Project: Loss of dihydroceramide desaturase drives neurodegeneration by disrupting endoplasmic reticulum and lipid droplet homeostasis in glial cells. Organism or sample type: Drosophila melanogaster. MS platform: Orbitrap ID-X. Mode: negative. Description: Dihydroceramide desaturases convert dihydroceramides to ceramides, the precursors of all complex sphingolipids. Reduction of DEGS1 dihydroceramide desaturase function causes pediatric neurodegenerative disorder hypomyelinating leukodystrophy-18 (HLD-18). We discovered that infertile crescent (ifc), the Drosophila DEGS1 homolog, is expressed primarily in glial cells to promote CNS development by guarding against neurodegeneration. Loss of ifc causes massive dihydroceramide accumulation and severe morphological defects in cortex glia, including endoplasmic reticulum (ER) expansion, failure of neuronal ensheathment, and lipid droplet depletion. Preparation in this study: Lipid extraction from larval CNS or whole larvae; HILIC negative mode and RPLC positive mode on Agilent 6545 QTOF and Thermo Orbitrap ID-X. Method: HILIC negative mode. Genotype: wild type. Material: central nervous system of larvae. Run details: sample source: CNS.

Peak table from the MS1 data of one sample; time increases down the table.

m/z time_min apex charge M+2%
106.041 0.83 2.0e4 - -
169.098 0.83 1.9e4 - -
96.977 0.83 1.7e4 - -
229.144 0.86 2.3e4 - -
187.134 0.86 2.2e4 - -
132.929 0.86 2.1e4 - -
96.009 0.86 2.1e4 - -
87.045 0.86 1.8e4 - -
68.013 0.86 1.7e4 - -
130.041 0.86 1.6e4 - -
273.134 0.86 1.6e4 - -
141.020 0.88 2.2e4 - -
89.024 0.88 2.1e4 - -
116.071 0.88 1.5e4 - -
123.902 0.88 1.4e4 - -
116.035 0.88 1.4e4 - -
148.051 0.88 1.1e4 - -
117.929 0.88 9.1e3 - -
207.139 0.94 1.9e4 - -
135.045 1.00 2.4e4 - -
183.103 1.00 1.8e4 - -
202.079 1.02 5.8e3 - -
211.134 1.08 2.5e4 - -
233.155 1.08 2.4e4 - -
74.991 1.08 2.2e4 - -
121.040 1.08 2.2e4 - -
136.051 1.08 2.1e4 - -
201.113 1.08 2.0e4 - -
92.022 1.08 2.0e4 - -
161.082 1.08 1.9e4 - -
148.040 1.08 1.8e4 - -
77.014 1.08 1.8e4 - -
87.009 1.13 1.9e4 - -
93.001 1.13 1.9e4 - -
198.150 1.13 1.8e4 - -
90.010 1.13 1.4e4 - -
171.102 1.13 1.4e4 - -
80.965 1.13 1.3e4 - -
201.077 1.13 1.2e4 - -
73.029 1.13 1.2e4 - -
